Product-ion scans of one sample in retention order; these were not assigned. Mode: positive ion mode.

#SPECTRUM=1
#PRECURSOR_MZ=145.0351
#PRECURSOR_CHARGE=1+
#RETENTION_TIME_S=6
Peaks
56.965 <5>
84.960 <100>
85.963 <2>
97.008 <6>
99.044 <3>
102.970 <26>
120.981 <15>
121.966 <7>
122.019 <73>
END

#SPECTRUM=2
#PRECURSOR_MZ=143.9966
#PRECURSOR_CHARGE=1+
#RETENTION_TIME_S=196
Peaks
56.965 <8>
70.013 <5>
79.018 <48>
84.960 <100>
88.023 <35>
97.008 <6>
98.060 <3>
102.970 <29>
120.023 <9>
120.981 <15>
121.966 <8>
122.019 <46>
134.012 <4>
143.997 <3>
END

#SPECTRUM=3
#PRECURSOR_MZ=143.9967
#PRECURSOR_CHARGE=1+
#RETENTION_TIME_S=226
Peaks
56.965 <17>
70.013 <9>
79.018 <91>
84.960 <100>
88.023 <67>
97.008 <4>
97.028 <4>
98.060 <2>
102.970 <27>
120.024 <9>
120.981 <15>
121.966 <13>
122.019 <45>
134.012 <4>
END

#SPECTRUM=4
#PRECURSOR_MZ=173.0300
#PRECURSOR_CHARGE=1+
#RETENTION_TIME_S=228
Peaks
99.003 <11>
107.950 <4>
122.019 <62>
125.961 <4>
130.966 <5>
132.003 <19>
148.977 <15>
149.941 <7>
150.014 <100>
END

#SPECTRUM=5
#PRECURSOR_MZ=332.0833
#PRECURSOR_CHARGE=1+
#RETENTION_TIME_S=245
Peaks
91.903 <3>
149.060 <15>
200.974 <11>
201.078 <5>
219.090 <83>
220.095 <3>
237.101 <100>
237.124 <5>
291.057 <5>
309.068 <84>
310.071 <3>
327.078 <99>
328.082 <6>
332.086 <3>
END

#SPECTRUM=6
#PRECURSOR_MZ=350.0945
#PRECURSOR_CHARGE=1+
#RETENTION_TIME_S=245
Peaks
70.065 <10>
90.977 <7>
110.071 <12>
219.090 <49>
227.922 <5>
237.101 <48>
309.067 <94>
327.078 <100>
328.081 <5>
END

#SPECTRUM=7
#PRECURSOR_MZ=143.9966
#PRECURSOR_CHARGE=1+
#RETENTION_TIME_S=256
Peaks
56.965 <15>
70.013 <15>
79.018 <100>
84.960 <65>
88.023 <68>
90.019 <2>
97.008 <3>
97.028 <4>
102.970 <15>
120.023 <5>
120.981 <9>
121.966 <12>
122.019 <30>
134.012 <3>
END

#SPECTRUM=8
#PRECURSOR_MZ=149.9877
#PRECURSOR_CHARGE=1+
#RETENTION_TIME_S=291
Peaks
67.935 <52>
86.006 <8>
87.004 <93>
99.003 <23>
105.033 <19>
107.085 <15>
113.963 <26>
122.019 <100>
126.972 <38>
128.019 <17>
131.974 <15>
140.030 <21>
140.951 <26>
144.982 <32>
END

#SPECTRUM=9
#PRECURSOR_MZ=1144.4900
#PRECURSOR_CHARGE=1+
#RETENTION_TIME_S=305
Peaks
81.034 <9>
85.029 <5>
95.049 <13>
99.044 <25>
109.028 <8>
111.044 <10>
125.059 <9>
141.055 <30>
155.070 <100>
156.074 <10>
159.065 <10>
173.081 <12>
191.091 <8>
205.106 <4>
END

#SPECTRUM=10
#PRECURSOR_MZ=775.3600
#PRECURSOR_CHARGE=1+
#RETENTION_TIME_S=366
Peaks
51.065 <4>
75.044 <5>
95.049 <10>
99.013 <5>
99.044 <24>
113.060 <6>
125.059 <8>
133.920 <5>
139.039 <5>
141.055 <11>
155.070 <100>
205.107 <6>
218.007 <5>
655.143 <5>
END

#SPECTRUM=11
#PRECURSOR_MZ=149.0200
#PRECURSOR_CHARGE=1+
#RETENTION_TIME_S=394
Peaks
65.039 <3>
67.935 <24>
86.006 <5>
93.033 <4>
95.031 <4>
105.033 <32>
110.084 <4>
121.029 <23>
122.019 <6>
124.968 <5>
126.972 <23>
140.951 <19>
144.983 <15>
149.023 <100>
END

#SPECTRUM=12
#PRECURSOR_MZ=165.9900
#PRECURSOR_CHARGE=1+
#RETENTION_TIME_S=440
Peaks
83.061 <3>
84.960 <100>
102.970 <29>
115.964 <3>
120.081 <3>
120.981 <15>
124.087 <12>
125.082 <5>
125.986 <4>
138.992 <2>
142.967 <8>
143.997 <8>
148.087 <3>
END

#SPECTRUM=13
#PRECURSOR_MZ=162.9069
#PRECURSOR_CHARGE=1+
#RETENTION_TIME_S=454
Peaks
94.939 <8>
105.033 <100>
113.964 <36>
122.071 <18>
140.030 <14>
END

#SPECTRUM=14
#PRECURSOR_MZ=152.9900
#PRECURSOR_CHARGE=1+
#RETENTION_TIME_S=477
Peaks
88.004 <100>
89.002 <70>
97.010 <67>
98.007 <53>
100.014 <21>
101.011 <16>
111.020 <20>
112.018 <16>
115.964 <21>
117.959 <15>
133.975 <14>
135.970 <9>
138.980 <9>
140.975 <7>
END

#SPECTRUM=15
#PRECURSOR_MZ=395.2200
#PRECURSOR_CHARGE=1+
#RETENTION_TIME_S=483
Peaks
116.972 <29>
116.984 <15>
145.016 <25>
158.995 <26>
173.011 <59>
174.990 <76>
177.006 <40>
189.005 <75>
191.022 <24>
199.027 <13>
203.021 <33>
313.168 <26>
331.178 <100>
349.189 <67>
END

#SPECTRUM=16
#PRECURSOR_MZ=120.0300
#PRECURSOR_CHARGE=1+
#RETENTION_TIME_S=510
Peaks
66.042 <58>
102.091 <70>
113.963 <100>
117.959 <67>
END

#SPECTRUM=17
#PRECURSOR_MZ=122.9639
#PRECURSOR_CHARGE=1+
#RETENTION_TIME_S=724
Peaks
56.965 <32>
70.013 <20>
79.018 <100>
88.023 <28>
END

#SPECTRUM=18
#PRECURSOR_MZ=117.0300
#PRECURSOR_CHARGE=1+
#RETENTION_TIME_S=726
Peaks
56.965 <6>
59.073 <6>
67.935 <19>
70.065 <18>
72.937 <12>
74.938 <4>
76.933 <5>
87.004 <48>
90.948 <9>
94.012 <36>
96.009 <7>
103.017 <6>
111.968 <12>
113.964 <100>
END

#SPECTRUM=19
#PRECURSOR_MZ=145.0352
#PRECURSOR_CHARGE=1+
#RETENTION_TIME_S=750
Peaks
56.965 <4>
62.929 <6>
84.960 <100>
97.008 <6>
99.044 <4>
102.970 <28>
103.956 <5>
116.972 <6>
118.967 <6>
120.981 <13>
121.966 <42>
122.019 <66>
126.972 <3>
134.012 <3>
END

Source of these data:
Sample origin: Homo sapiens
Acquired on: Q Exactive
Study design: Human samples (likely saliva cortisol series) collected at several times of day and profiled by untargeted LC-MS as part of a SEED project. The design supports comparing collection time points within the same subject.
Preparation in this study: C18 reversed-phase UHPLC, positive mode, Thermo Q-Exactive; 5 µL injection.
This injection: time: waking; method: C18 reversed-phase, positive mode, Q Exactive
Data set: SEED - - part 1 Jan 2018
Tags: SEED, Human
Accession: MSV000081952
